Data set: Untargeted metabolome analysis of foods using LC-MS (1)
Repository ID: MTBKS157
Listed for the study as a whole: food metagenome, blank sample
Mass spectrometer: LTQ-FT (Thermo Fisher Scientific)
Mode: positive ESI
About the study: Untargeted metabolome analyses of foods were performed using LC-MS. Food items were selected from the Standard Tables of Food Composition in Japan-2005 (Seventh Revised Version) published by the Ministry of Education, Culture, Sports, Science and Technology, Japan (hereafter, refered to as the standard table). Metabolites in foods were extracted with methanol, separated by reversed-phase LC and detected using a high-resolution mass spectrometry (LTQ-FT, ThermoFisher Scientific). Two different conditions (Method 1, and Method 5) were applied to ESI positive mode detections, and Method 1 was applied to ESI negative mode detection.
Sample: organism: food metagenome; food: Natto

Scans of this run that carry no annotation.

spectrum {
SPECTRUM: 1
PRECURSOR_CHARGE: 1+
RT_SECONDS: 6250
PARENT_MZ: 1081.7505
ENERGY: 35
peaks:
459.2474	0.223
475.2360	0.192
526.4061	0.218
572.2634	0.186
624.4484	0.588
652.5823	0.391
685.4149	0.193
703.3463	1.000
741.2931	0.180
854.8239	0.174
951.4633	0.749
969.4857	0.174
993.9827	0.408
1064.5669	0.822
}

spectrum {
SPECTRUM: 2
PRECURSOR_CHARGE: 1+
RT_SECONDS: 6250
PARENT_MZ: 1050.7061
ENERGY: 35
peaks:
441.3229	0.098
610.2806	0.105
611.3612	0.195
667.4149	0.105
685.5002	0.566
686.4437	1.000
687.5215	0.199
710.4517	0.124
823.5406	0.110
892.5464	0.198
920.4725	0.410
938.5950	0.241
1033.6348	0.627
1034.7413	0.261
}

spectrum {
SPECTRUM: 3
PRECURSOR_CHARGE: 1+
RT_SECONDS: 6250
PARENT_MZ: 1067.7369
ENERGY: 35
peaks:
343.0378	0.754
488.0369	0.250
833.7070	0.227
836.2732	0.353
914.7906	0.213
949.5012	0.702
1001.7867	1.000
}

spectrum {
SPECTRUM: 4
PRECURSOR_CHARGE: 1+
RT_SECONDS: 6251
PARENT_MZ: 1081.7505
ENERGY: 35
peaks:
365.1155	0.139
460.4779	0.172
494.4284	0.624
530.3719	0.874
635.7888	0.152
685.2925	0.856
703.2515	0.564
704.6373	1.000
778.5328	0.114
835.4232	0.286
839.1566	0.313
952.6171	0.369
1007.5372	0.344
1025.7537	0.498
}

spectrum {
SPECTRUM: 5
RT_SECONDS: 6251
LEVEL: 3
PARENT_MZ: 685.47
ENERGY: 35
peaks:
342.1567	0.105
360.2682	0.088
395.1813	0.190
423.0792	0.209
441.3212	1.000
455.3124	0.231
459.3624	0.121
508.0853	0.188
509.3063	0.118
526.4453	0.203
536.3555	0.312
554.3417	0.445
572.3543	0.101
667.5380	0.540
}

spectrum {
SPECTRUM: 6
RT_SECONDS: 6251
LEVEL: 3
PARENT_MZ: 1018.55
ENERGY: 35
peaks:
483.3664	0.179
554.3875	0.308
578.2513	0.197
596.2494	0.153
659.5140	0.217
667.4732	1.000
677.6112	0.148
774.7195	0.195
789.4690	0.261
859.1178	0.422
887.4709	0.248
905.5018	0.230
974.8049	0.160
1000.7091	0.237
}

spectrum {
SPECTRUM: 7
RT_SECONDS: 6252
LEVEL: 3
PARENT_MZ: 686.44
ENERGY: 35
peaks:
395.2426	0.256
396.3271	0.219
424.2297	0.211
441.3029	0.980
442.3195	1.000
455.3221	0.175
456.3492	0.365
509.1763	0.340
527.4117	0.184
536.1113	0.226
537.3416	0.227
554.3480	0.385
555.3609	0.458
668.6091	0.200
}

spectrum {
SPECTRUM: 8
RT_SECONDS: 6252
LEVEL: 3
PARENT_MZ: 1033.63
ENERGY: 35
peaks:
574.4690	0.303
575.2413	0.280
667.4299	0.476
668.4037	0.911
674.2885	0.321
804.6439	0.309
805.5371	0.233
847.5070	0.184
874.7051	0.558
902.6138	0.652
919.5481	0.198
920.5712	0.570
934.7394	0.253
1015.6270	1.000
}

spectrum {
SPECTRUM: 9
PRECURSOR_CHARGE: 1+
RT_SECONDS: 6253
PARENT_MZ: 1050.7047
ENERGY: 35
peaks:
441.3044	0.089
497.1949	0.068
554.2662	0.111
610.2800	0.117
667.4567	0.095
685.5421	1.000
691.3853	0.081
709.4120	0.103
806.3958	0.067
822.5940	0.102
891.4707	0.117
919.5365	0.195
937.5762	0.194
1032.5962	0.512
}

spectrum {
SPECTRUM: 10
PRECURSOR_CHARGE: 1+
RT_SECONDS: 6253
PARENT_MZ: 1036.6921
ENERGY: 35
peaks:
441.2145	0.097
483.3022	0.071
554.3077	0.071
596.3051	0.155
667.3992	0.139
677.3346	0.063
685.4474	1.000
695.3268	0.178
792.4427	0.074
808.5973	0.109
877.4252	0.103
905.5598	0.237
923.4883	0.244
1018.5813	0.555
}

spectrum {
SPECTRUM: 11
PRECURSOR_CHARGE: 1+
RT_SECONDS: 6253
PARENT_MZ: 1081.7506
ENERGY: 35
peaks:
459.2194	0.216
568.4537	0.080
642.6014	0.198
657.4924	0.081
685.2070	0.148
703.4708	1.000
723.1862	0.119
820.1381	0.067
854.3892	0.073
951.8085	0.087
969.5757	0.203
1019.8440	0.063
1036.6555	0.071
1064.5867	0.663
}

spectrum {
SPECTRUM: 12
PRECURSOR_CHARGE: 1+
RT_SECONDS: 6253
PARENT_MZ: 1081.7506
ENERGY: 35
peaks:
544.3878	0.304
572.3446	0.311
606.2977	0.286
641.8744	0.396
643.4312	0.310
686.6314	0.359
703.5747	1.000
704.5723	0.600
713.5186	0.383
854.3794	0.201
950.7351	0.424
994.6445	0.318
1064.9594	0.423
1065.8204	0.986
}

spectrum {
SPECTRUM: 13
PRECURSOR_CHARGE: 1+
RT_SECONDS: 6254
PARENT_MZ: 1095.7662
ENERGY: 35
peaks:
475.7161	0.073
615.6111	0.134
707.8685	0.150
714.1370	0.151
718.3647	0.150
753.6006	0.179
909.1918	0.497
1016.8965	0.131
1036.1331	0.295
1036.9202	0.338
1037.5925	0.290
1059.9670	0.222
1077.6361	1.000
}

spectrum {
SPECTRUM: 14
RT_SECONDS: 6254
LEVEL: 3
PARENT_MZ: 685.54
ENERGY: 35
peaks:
326.1234	0.167
328.1317	0.168
360.2072	0.162
395.1523	0.271
423.1317	0.429
441.2701	1.000
455.1317	0.311
459.2712	0.288
508.0996	0.356
509.4098	0.195
526.3938	0.245
536.3072	0.373
554.3827	0.902
667.4216	0.423
}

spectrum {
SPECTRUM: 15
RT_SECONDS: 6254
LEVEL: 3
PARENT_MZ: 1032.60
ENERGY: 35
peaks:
461.2292	0.561
574.3334	0.224
592.2206	0.216
667.5002	1.000
673.2080	0.494
691.4794	0.331
788.5576	0.279
803.5231	0.458
804.3960	0.482
873.4158	0.349
901.2758	0.378
902.0146	0.251
919.5864	0.955
1014.6877	0.988
}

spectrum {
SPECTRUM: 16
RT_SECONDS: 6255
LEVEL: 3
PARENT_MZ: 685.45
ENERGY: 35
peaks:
228.8572	0.146
360.2842	0.093
395.2620	0.244
423.1616	0.260
437.3928	0.106
441.3572	1.000
455.1825	0.299
459.1979	0.212
508.1663	0.240
526.3255	0.147
536.3359	0.424
554.3237	0.534
639.4792	0.084
667.4298	0.538
}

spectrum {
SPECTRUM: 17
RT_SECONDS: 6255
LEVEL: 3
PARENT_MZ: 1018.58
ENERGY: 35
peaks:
473.4929	0.087
578.2875	0.089
659.3397	0.362
667.5366	1.000
677.2687	0.202
774.3898	0.240
789.6084	0.102
790.4836	0.409
859.6127	0.330
887.4518	0.281
905.6516	0.330
931.8488	0.091
990.5173	0.087
1000.6489	0.389
}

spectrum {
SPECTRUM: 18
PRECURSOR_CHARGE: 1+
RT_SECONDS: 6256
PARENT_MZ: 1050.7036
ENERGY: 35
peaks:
441.3660	0.088
554.3784	0.061
592.3472	0.048
610.2937	0.126
667.4976	0.104
685.4115	1.000
691.4366	0.060
709.4246	0.116
806.4150	0.060
822.5020	0.091
891.4174	0.102
919.6338	0.200
937.5498	0.182
1032.6013	0.549
}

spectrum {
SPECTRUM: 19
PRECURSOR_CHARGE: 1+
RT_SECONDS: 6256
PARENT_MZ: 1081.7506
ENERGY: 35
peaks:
597.5449	0.170
684.7406	0.196
730.5061	0.250
733.5897	0.487
805.5459	0.098
825.8275	0.159
902.3822	0.092
949.6641	0.189
978.1730	0.192
983.4878	0.088
1022.8762	1.000
1062.6006	0.771
1063.5288	0.145
1064.1510	0.120
}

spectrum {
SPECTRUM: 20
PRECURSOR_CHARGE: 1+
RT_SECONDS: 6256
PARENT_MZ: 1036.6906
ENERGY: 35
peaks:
441.3441	0.092
483.3555	0.068
536.3124	0.077
554.4196	0.077
596.3986	0.145
667.5089	0.133
685.3934	1.000
695.3180	0.179
792.5431	0.080
808.4292	0.107
877.6085	0.124
905.5558	0.225
923.5685	0.246
1018.7104	0.560
}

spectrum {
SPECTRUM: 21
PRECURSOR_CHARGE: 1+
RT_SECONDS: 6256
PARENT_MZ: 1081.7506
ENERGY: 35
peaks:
441.1812	0.132
526.5589	0.079
572.4225	0.161
614.6550	0.226
624.5029	0.313
702.8737	0.167
703.5226	1.000
723.6532	0.226
906.2908	0.309
924.8708	0.101
933.2880	0.090
967.4437	0.104
1007.0050	0.229
1064.7493	0.880
}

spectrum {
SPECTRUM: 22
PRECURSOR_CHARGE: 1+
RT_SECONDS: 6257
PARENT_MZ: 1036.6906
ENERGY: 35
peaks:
441.2803	0.109
483.2579	0.100
554.3306	0.090
596.2845	0.189
667.4850	0.122
685.4442	1.000
686.5221	0.124
695.3821	0.144
808.5314	0.105
877.4810	0.120
905.5337	0.188
923.6086	0.212
1018.5536	0.490
1019.7106	0.098
}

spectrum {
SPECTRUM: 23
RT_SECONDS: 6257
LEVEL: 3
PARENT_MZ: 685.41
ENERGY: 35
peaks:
226.9958	0.122
328.2193	0.156
342.1209	0.111
360.2717	0.125
395.2042	0.182
423.0898	0.208
441.2515	1.000
455.0436	0.250
508.1802	0.242
509.3602	0.130
526.3619	0.157
536.2265	0.260
554.4157	0.412
667.4411	0.319
}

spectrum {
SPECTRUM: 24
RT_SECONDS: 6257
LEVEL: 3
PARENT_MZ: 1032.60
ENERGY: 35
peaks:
574.3434	0.343
667.5554	1.000
673.1960	0.316
788.5670	0.206
803.5165	0.117
804.4634	0.281
822.5028	0.147
873.4706	0.248
901.5322	0.312
916.4739	0.143
919.6029	0.507
986.9897	0.122
1004.6743	0.157
1014.7363	0.363
}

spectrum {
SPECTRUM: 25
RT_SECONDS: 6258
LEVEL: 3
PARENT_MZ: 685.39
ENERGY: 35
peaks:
227.2080	0.097
342.1005	0.198
395.1452	0.174
423.3378	0.298
441.3799	1.000
455.3073	0.133
459.2624	0.105
508.2133	0.274
526.4016	0.143
536.2873	0.241
554.3365	0.502
572.3885	0.101
639.5493	0.086
667.3923	0.384
}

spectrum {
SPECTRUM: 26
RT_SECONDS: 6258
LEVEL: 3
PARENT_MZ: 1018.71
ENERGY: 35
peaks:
532.2418	0.161
560.1786	0.229
621.6354	0.125
659.3130	0.276
667.4479	1.000
676.9330	0.241
677.6283	0.169
774.6715	0.234
789.8737	0.216
790.5671	0.192
859.4016	0.488
887.5508	0.436
905.2926	0.265
1000.3345	0.372
}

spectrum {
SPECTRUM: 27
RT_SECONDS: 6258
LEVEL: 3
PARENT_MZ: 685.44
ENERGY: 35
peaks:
227.0829	0.128
326.0836	0.132
360.3167	0.156
395.1829	0.368
423.1510	0.310
441.3745	1.000
455.1411	0.200
459.3593	0.158
508.5035	0.233
526.2256	0.143
536.2096	0.252
554.3433	0.620
572.4008	0.240
667.5437	0.433
}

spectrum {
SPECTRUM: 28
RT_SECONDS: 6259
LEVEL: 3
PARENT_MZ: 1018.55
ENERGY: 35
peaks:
409.2015	0.298
483.3456	0.353
560.4327	0.364
667.4802	1.000
677.2598	0.485
774.6517	0.549
790.6597	0.459
808.4849	0.339
859.4397	0.349
887.7081	0.544
902.5723	0.400
905.5161	0.336
999.8984	0.363
1000.8438	0.845
}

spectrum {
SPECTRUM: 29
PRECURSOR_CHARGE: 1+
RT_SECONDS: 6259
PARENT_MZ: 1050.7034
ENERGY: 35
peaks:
441.3658	0.079
497.3172	0.066
554.3951	0.073
592.3879	0.058
610.2885	0.141
667.5497	0.102
685.4113	1.000
709.3702	0.096
806.5364	0.067
822.4899	0.127
891.5123	0.145
919.5879	0.213
937.5463	0.190
1032.6639	0.554
}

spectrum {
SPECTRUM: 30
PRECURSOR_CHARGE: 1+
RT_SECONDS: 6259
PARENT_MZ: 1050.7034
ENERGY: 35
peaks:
441.3368	0.097
497.2182	0.070
554.3349	0.086
610.3835	0.127
667.4073	0.101
685.4501	1.000
686.5216	0.142
709.3475	0.118
822.5177	0.099
891.4860	0.107
919.5056	0.191
937.5137	0.163
1032.5651	0.492
1033.7207	0.162
}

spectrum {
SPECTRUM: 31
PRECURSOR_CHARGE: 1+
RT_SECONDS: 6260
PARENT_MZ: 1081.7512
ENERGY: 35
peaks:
514.3406	0.428
524.1334	0.114
694.6761	0.589
704.8938	0.491
722.6514	0.237
738.6892	0.769
770.6171	0.115
772.3683	0.126
922.5444	0.691
925.1182	1.000
1022.5431	0.164
1036.6650	0.394
1046.6881	0.375
}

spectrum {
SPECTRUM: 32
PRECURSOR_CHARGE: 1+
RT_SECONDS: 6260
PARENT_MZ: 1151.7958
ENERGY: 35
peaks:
771.5967	1.000
808.3608	0.356
1133.9043	0.629
}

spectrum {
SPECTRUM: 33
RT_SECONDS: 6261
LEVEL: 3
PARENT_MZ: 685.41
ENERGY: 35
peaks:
227.1088	0.118
328.2784	0.084
360.2846	0.105
395.2469	0.228
423.2781	0.324
441.2624	1.000
455.2705	0.244
459.3092	0.205
508.0774	0.165
509.3768	0.095
526.3712	0.194
536.2912	0.270
554.3196	0.675
667.4774	0.373
}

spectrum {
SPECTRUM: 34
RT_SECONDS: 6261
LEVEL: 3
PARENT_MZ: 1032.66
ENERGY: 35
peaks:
384.2925	0.195
461.0912	0.198
574.2497	0.438
667.4830	0.746
673.3730	0.562
709.6295	0.204
788.2401	0.218
803.5236	0.237
804.3431	0.339
873.3754	0.351
901.4291	1.000
919.6742	0.915
945.7715	0.476
1014.7184	0.429
}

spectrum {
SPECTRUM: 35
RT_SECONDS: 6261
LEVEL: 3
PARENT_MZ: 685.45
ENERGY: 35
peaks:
226.9356	0.080
328.1496	0.092
342.1520	0.112
395.2997	0.109
423.1335	0.212
441.3211	1.000
455.3138	0.147
459.2669	0.136
508.2004	0.215
509.3438	0.080
536.3083	0.165
554.3325	0.512
572.3825	0.080
667.4758	0.274
}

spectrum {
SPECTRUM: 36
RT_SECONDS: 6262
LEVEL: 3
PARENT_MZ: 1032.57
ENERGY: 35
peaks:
554.3392	0.260
610.3370	0.258
667.5923	1.000
673.2267	0.402
691.3593	0.224
788.5942	0.333
803.6021	0.314
804.5834	0.427
873.4470	0.438
901.4806	0.846
919.4792	0.545
945.3485	0.232
1004.7163	0.200
1014.4763	0.594
}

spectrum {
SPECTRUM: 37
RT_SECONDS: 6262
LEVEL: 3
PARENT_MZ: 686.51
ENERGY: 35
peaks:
229.0837	0.197
297.8350	0.200
422.9791	0.260
441.4337	1.000
442.2171	0.396
459.9262	0.220
507.8810	0.230
508.9476	0.225
527.2565	0.415
536.1413	0.246
554.1408	0.200
555.3317	0.392
640.3864	0.197
668.6075	0.946
}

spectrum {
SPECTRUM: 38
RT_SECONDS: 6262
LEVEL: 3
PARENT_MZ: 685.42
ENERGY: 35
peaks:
328.3081	0.104
342.1387	0.192
360.2183	0.095
395.1150	0.144
423.1441	0.224
441.3113	1.000
455.1855	0.220
459.3909	0.150
508.2532	0.203
526.3746	0.178
536.2772	0.297
554.3229	0.377
649.2325	0.095
667.3981	0.505
}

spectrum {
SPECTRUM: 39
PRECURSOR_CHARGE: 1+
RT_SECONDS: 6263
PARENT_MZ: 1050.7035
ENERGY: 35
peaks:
554.4130	0.100
610.3724	0.184
685.4250	1.000
686.4550	0.498
709.4975	0.107
823.5654	0.097
891.4590	0.149
892.3909	0.135
919.4186	0.167
920.6016	0.203
937.5431	0.146
938.6022	0.132
1032.5181	0.343
1033.6116	0.430
}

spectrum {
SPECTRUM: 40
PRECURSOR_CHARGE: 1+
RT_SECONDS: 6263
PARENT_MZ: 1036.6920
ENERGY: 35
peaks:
441.3367	0.118
554.4033	0.079
596.3020	0.193
667.5684	0.124
685.4706	1.000
686.5468	0.186
695.3659	0.191
808.5311	0.109
877.4833	0.128
905.5109	0.242
923.5417	0.223
924.5391	0.086
1018.5829	0.458
1019.6238	0.196
}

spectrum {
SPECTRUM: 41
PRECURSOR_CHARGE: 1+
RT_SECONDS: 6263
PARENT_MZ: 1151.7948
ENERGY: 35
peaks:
435.4359	0.469
512.2997	0.270
895.4095	0.347
896.7240	0.567
1072.3333	1.000
1133.5919	0.371
1134.7002	0.873
}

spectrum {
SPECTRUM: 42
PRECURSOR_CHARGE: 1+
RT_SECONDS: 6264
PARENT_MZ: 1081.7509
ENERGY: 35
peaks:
419.4534	0.505
711.6022	0.191
835.8937	0.190
1022.8098	1.000
1045.7327	0.131
1054.6384	0.410
1063.4460	0.669
}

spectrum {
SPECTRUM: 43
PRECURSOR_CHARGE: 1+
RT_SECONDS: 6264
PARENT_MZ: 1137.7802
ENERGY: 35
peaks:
397.2934	0.683
594.2479	0.665
673.2805	0.523
844.0901	0.523
867.3016	1.000
}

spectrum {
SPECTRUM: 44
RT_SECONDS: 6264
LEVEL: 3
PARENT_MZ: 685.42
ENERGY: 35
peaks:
227.0233	0.144
326.2932	0.109
328.2184	0.152
342.1005	0.235
423.2043	0.174
441.2968	1.000
455.1913	0.206
459.2078	0.146
508.2628	0.215
509.2642	0.109
536.3134	0.264
554.2767	0.427
572.4296	0.110
667.5585	0.313
}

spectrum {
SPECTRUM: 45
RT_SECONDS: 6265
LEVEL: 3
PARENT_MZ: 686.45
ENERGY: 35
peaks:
227.0611	0.140
328.1906	0.127
360.0038	0.119
395.2537	0.110
423.3951	0.172
441.2586	1.000
442.3417	0.167
455.2164	0.178
508.1503	0.240
526.3057	0.105
536.3351	0.237
554.2524	0.541
555.0709	0.114
667.4107	0.173
}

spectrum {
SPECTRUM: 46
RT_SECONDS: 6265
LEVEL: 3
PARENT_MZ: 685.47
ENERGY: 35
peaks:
227.1774	0.132
328.1787	0.109
340.1120	0.080
342.1575	0.086
395.3593	0.344
423.0842	0.276
441.3195	1.000
455.2382	0.323
459.2125	0.235
508.2092	0.281
536.2310	0.130
554.3936	0.760
649.2715	0.181
667.4542	0.331
}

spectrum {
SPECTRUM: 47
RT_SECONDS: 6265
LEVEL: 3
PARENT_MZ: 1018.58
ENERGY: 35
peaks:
447.3101	0.395
560.2750	0.449
659.5137	0.311
666.9237	0.282
667.5637	0.939
677.5245	0.784
695.6740	0.323
774.5449	0.291
790.5380	0.712
859.5026	1.000
887.4467	0.622
905.6987	0.501
990.7543	0.312
1000.5852	0.534
}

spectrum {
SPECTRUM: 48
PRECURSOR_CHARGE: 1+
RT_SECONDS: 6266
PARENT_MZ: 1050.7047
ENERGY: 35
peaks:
441.2069	0.106
554.2928	0.086
610.3717	0.179
667.3977	0.083
685.4573	1.000
686.4616	0.234
709.5420	0.106
806.3505	0.093
822.5586	0.093
891.4335	0.138
919.4624	0.209
937.6099	0.162
1032.5963	0.396
1033.6278	0.233
}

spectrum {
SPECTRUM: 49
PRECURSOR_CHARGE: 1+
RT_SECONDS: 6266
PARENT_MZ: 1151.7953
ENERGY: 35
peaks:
350.0810	0.459
444.3633	0.262
457.3512	0.306
800.0277	0.372
809.6592	0.328
810.4677	1.000
}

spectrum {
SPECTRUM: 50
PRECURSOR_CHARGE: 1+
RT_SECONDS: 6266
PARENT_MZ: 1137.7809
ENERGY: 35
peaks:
739.6492	1.000
}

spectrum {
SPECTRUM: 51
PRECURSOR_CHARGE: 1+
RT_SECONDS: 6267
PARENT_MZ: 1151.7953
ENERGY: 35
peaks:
810.7520	0.752
1130.3318	1.000
1134.6882	0.295
}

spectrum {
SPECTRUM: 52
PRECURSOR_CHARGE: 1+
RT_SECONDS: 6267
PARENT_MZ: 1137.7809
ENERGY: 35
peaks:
696.8755	0.358
758.0909	0.608
933.7758	0.293
953.1260	0.721
1000.8033	1.000
1010.5518	0.887
}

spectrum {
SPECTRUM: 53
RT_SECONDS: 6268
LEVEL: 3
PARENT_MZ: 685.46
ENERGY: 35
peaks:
226.9288	0.106
342.1116	0.193
395.2232	0.338
423.1813	0.295
441.3333	1.000
455.1813	0.167
459.3360	0.158
508.0347	0.224
509.1949	0.161
526.4900	0.164
536.3091	0.344
554.4535	0.831
572.3752	0.129
667.3679	0.373
}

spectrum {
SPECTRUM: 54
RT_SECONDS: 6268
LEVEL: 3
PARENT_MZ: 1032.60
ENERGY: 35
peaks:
592.3591	0.196
667.5181	1.000
673.6484	0.363
691.7781	0.100
709.6387	0.146
803.0619	0.097
804.5679	0.105
873.5652	0.201
901.5447	0.136
919.4951	0.185
944.4102	0.104
946.2255	0.099
1004.7036	0.096
1014.5424	0.571
}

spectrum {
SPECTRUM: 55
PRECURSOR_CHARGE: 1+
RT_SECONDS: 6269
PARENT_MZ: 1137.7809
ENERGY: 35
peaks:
999.5066	1.000
}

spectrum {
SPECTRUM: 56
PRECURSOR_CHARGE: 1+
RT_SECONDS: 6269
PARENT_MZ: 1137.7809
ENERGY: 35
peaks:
375.1140	1.000
539.3232	0.405
920.9407	0.592
1017.7908	0.405
1121.2480	0.853
}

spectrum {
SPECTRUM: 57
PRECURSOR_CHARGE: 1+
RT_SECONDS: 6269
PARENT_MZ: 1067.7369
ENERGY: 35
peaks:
714.6790	1.000
931.3367	0.372
1027.2815	0.903
}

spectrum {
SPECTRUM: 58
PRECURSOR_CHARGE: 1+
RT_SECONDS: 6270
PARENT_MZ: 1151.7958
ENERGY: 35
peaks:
519.0762	0.087
720.3684	0.100
773.1461	0.203
912.4989	0.236
1134.4261	1.000
1135.3235	0.067
}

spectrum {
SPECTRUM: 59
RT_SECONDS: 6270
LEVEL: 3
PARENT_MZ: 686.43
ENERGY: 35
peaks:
226.7921	0.287
315.4138	0.217
396.2452	0.368
424.0301	0.481
441.1483	0.805
442.3111	1.000
455.2417	0.242
456.1353	0.316
508.8909	0.273
551.6247	0.202
554.6963	0.238
555.4135	0.580
667.4291	0.286
668.4149	0.267
}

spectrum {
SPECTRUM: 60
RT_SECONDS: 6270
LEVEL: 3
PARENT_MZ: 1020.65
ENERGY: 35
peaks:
396.4274	0.139
562.2483	0.326
578.7827	0.127
660.6864	0.382
668.6352	0.344
669.6093	0.324
792.6376	0.226
889.6174	1.000
890.2354	0.132
907.7019	0.164
921.8536	0.138
981.6083	0.141
992.6517	0.464
1002.5325	0.591
}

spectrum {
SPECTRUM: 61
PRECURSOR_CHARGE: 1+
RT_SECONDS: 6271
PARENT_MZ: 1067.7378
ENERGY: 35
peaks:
534.7507	1.000
724.0427	0.974
763.0790	0.403
911.3596	0.785
986.3430	0.391
}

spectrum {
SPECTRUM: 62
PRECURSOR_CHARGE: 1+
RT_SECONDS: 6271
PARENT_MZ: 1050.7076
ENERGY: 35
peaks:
497.2141	0.126
611.3307	0.237
668.3820	0.127
685.4643	0.539
686.4476	1.000
687.4301	0.264
710.4255	0.118
823.5591	0.124
892.4813	0.190
920.5656	0.284
921.5227	0.191
938.5991	0.174
1033.6147	0.666
1034.6211	0.319
}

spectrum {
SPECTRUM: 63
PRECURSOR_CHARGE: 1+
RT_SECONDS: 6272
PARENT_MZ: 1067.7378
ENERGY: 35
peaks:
413.0498	0.158
554.2782	0.315
557.9563	0.158
572.6237	0.131
689.4497	0.354
749.5232	0.189
856.6215	0.172
925.4198	0.356
996.5042	0.098
1050.9709	1.000
}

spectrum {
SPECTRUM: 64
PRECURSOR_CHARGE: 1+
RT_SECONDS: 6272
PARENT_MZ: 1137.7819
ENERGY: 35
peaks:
462.1611	0.423
909.2598	1.000
1120.1262	0.912
1120.9937	0.865
}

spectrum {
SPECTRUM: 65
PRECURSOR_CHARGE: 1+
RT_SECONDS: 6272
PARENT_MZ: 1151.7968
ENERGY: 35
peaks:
642.8308	0.106
661.5562	0.429
743.1755	0.146
801.3613	0.227
907.5553	0.142
908.1573	0.082
908.8878	0.061
931.5592	0.076
1090.6074	0.075
1134.6711	1.000
1136.7305	0.445
}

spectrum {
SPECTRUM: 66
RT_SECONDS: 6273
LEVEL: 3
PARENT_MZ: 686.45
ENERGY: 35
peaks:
282.5605	0.221
395.4980	0.175
396.3149	0.176
424.2305	0.257
441.2159	0.689
442.2850	1.000
455.2728	0.167
460.2782	0.175
509.2405	0.202
510.5718	0.205
537.2734	0.306
555.1392	0.841
640.3771	0.241
668.5697	0.333
}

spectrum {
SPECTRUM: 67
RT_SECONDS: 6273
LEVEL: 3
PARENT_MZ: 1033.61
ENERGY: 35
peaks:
413.2889	0.429
479.2271	0.228
574.3606	0.521
668.2587	1.000
692.6553	0.342
710.4315	0.417
873.9885	0.247
874.6722	0.313
902.4691	0.429
920.4200	0.306
946.8607	0.336
987.5222	0.385
1005.6394	0.255
1015.7007	0.782
}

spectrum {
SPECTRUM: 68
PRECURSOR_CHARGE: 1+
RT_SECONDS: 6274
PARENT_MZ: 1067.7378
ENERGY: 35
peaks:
403.3053	0.236
483.1746	0.225
538.4335	0.195
713.5434	1.000
714.3436	0.296
715.5738	0.403
780.3339	0.289
825.5560	0.242
875.5344	0.251
908.0144	0.200
954.6511	0.275
1048.5432	0.241
1049.9091	0.637
1051.2239	0.299
}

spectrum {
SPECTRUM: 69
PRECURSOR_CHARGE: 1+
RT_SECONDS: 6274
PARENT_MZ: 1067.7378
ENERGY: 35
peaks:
490.4394	0.310
703.2928	0.642
715.3296	0.417
727.6146	0.381
840.9537	0.617
903.5223	0.896
909.9236	0.767
961.9716	0.161
964.9219	0.274
1022.7842	1.000
1049.9557	0.376
1050.8148	0.709
}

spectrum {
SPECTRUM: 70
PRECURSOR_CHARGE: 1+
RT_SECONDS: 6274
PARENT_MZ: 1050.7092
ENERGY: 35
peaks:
555.4510	0.167
611.5061	0.132
685.5897	0.339
686.5092	0.870
687.5256	0.637
824.5610	0.179
893.6477	0.153
903.2211	0.138
920.7429	0.142
921.6134	0.313
938.6969	0.133
939.6688	0.231
1033.8319	0.248
1034.7385	1.000
}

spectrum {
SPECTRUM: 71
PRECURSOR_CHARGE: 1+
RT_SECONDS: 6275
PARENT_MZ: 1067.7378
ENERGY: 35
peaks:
610.0076	0.281
807.7942	0.525
958.8832	0.366
979.6326	0.549
1010.5200	1.000
1012.9392	0.491
1019.2344	0.640
1033.6337	0.627
}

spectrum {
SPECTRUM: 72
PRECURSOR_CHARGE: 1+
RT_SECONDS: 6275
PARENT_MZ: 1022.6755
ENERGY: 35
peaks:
441.2991	0.106
582.2769	0.131
596.3916	0.090
653.3843	0.103
671.4786	1.000
695.4197	0.069
794.5883	0.081
863.5217	0.155
891.4080	0.152
909.5507	0.101
923.6165	0.170
986.5582	0.070
1004.2090	0.137
1004.8118	0.528
}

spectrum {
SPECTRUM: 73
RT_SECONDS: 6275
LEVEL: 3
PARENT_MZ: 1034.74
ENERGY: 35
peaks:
549.6562	0.394
576.3339	0.484
668.4943	0.856
669.5856	0.378
674.1270	0.949
675.2981	0.457
711.2675	0.407
733.5748	0.368
806.6396	0.520
825.0359	0.351
874.7527	1.000
875.5686	0.741
920.5096	0.931
921.8583	0.352
}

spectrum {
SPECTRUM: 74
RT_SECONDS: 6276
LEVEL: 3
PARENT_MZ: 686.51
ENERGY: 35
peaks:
327.9594	0.404
395.2275	0.901
396.1804	0.248
397.6362	0.384
414.5703	0.343
423.2044	0.668
441.3931	0.317
442.2793	0.658
460.4984	0.670
481.7105	0.415
509.3158	0.265
527.3121	0.565
537.5602	0.425
555.3498	1.000
}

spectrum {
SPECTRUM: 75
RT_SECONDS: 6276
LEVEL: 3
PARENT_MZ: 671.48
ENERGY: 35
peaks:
328.0481	0.168
380.8134	0.134
409.1886	0.323
423.0826	0.114
427.2988	0.217
441.2980	1.000
455.7941	0.132
509.4386	0.099
526.3934	0.142
536.3967	0.207
540.2733	0.127
554.4040	0.205
635.5844	0.100
653.5594	0.296
}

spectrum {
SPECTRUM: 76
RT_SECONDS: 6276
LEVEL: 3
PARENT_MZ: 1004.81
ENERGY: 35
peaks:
381.8370	0.273
447.0078	0.307
653.5621	0.467
659.3831	0.233
677.4003	0.560
695.6881	0.227
715.6805	0.181
760.4200	0.243
767.8472	0.196
774.5045	0.192
776.3734	1.000
792.2993	0.247
905.4928	0.158
986.6167	0.826
}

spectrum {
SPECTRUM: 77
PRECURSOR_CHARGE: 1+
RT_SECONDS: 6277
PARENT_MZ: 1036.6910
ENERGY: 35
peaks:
441.3719	0.091
483.2530	0.082
554.3550	0.083
596.3753	0.153
667.3910	0.111
685.4279	1.000
695.4376	0.180
792.4341	0.074
808.4927	0.096
877.5361	0.117
905.4633	0.174
923.5138	0.246
1018.1277	0.072
1018.7351	0.487
}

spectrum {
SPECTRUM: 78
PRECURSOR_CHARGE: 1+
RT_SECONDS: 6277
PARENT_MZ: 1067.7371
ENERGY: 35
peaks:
485.1334	0.454
497.2026	0.318
505.4225	0.345
590.9050	0.749
611.7913	0.362
694.4872	0.292
700.2162	0.385
729.8587	0.729
730.8143	0.235
882.3667	1.000
909.6906	0.718
953.3868	0.707
1005.8412	0.377
1039.9766	0.453
}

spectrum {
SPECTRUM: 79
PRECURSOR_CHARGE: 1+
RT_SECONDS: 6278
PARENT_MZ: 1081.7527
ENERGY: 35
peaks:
381.8858	0.290
652.5802	0.363
691.3260	0.105
703.3047	0.167
730.2957	0.510
754.2692	0.130
888.4935	0.193
923.4380	0.572
951.7250	0.142
965.0171	0.190
967.5930	0.282
1039.8678	0.130
1064.7738	1.000
}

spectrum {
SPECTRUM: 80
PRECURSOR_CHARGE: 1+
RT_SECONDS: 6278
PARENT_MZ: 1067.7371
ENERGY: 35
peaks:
641.7379	0.644
699.3483	0.612
828.7622	1.000
831.7083	0.362
981.2351	0.470
}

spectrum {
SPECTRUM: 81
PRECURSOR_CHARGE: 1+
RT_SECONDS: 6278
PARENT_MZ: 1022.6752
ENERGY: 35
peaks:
596.3790	0.101
653.5206	0.100
671.5266	1.000
681.4528	0.073
685.4533	0.101
695.3756	0.165
794.5338	0.129
863.5482	0.133
891.5607	0.242
909.3956	0.127
923.5206	0.118
994.5718	0.085
1004.0208	0.139
1004.6858	0.547
}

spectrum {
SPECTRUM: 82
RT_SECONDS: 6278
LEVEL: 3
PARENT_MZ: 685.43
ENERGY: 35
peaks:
227.0609	0.127
328.1461	0.163
342.0809	0.134
360.4618	0.146
395.2671	0.143
423.1257	0.278
441.3386	1.000
455.2841	0.172
508.2063	0.255
509.4849	0.111
526.3787	0.111
536.3214	0.305
554.3644	0.630
667.4684	0.278
}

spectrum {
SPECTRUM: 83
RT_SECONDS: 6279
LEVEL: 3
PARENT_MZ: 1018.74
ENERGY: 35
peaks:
447.4807	0.151
560.3256	0.131
578.2681	0.110
659.5028	0.496
667.5072	1.000
677.4763	0.397
774.4280	0.383
789.6621	0.120
790.6187	0.425
792.3833	0.109
859.4531	0.298
887.5114	0.550
905.6483	0.368
1000.6309	0.429
}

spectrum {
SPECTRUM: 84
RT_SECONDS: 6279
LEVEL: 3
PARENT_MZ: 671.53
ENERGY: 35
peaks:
226.6436	0.132
342.1714	0.191
346.0651	0.133
411.6839	0.131
422.9245	0.347
427.4518	0.152
439.1683	0.140
441.3001	1.000
495.2101	0.136
521.9438	0.286
526.2095	0.169
536.2918	0.132
540.2818	0.345
653.3995	0.320
}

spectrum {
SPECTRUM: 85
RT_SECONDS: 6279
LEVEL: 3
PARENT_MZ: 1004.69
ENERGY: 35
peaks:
447.1239	0.353
560.1868	1.000
578.4431	0.227
653.4096	0.837
659.5143	0.514
660.9283	0.339
774.4407	0.284
776.8300	0.336
845.4174	0.371
873.6699	0.307
935.9235	0.288
951.5132	0.275
958.6061	0.438
986.5707	0.811
}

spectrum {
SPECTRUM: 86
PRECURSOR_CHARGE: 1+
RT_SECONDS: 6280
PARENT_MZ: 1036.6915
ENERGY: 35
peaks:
441.3450	0.090
483.1733	0.085
536.3395	0.055
554.3881	0.078
596.2964	0.152
667.4230	0.117
685.4009	1.000
695.4052	0.170
792.5114	0.062
808.5878	0.076
877.5574	0.114
905.6460	0.138
923.4419	0.241
1018.6498	0.544
}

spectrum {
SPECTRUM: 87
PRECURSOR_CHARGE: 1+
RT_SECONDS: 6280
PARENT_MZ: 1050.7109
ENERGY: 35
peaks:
441.3807	0.088
554.4554	0.144
610.3403	0.198
667.4187	0.092
685.4923	1.000
699.5184	0.200
709.5334	0.210
806.4149	0.111
822.4977	0.129
891.4608	0.200
919.5948	0.210
937.6227	0.266
1022.6213	0.084
1032.6083	0.604
}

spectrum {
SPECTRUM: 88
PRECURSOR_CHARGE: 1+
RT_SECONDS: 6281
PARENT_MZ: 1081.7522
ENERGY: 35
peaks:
441.2503	0.118
511.1870	0.096
529.1906	0.081
554.3195	0.116
624.2225	0.145
642.2906	0.217
703.4675	1.000
740.4715	0.077
854.8345	0.119
923.4821	0.170
933.4368	0.087
951.5319	0.154
969.6116	0.117
1064.5291	0.998
}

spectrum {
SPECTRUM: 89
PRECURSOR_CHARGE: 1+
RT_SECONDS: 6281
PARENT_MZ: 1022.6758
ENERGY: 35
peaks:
441.2616	0.097
540.3562	0.091
582.3538	0.119
596.4038	0.116
653.4768	0.176
671.4731	1.000
685.5111	0.102
695.4427	0.115
794.6208	0.107
863.5073	0.138
891.5699	0.124
909.5181	0.089
994.6329	0.075
1004.7067	0.377
}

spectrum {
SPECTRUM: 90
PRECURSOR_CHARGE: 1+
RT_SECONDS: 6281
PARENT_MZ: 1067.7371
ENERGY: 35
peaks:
476.4913	1.000
543.0388	0.362
691.6193	0.265
813.7445	0.250
854.4641	0.472
867.8140	0.596
957.9100	0.643
981.7407	0.187
1019.7437	0.227
1052.0760	0.797
}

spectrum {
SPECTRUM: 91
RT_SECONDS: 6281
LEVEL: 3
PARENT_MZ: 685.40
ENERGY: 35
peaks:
226.9908	0.099
328.2156	0.110
395.2377	0.302
423.2014	0.196
441.2051	1.000
455.1457	0.229
459.3450	0.146
508.0495	0.208
509.1017	0.122
526.2991	0.168
536.3384	0.300
554.3038	0.763
649.4200	0.104
667.4789	0.472
}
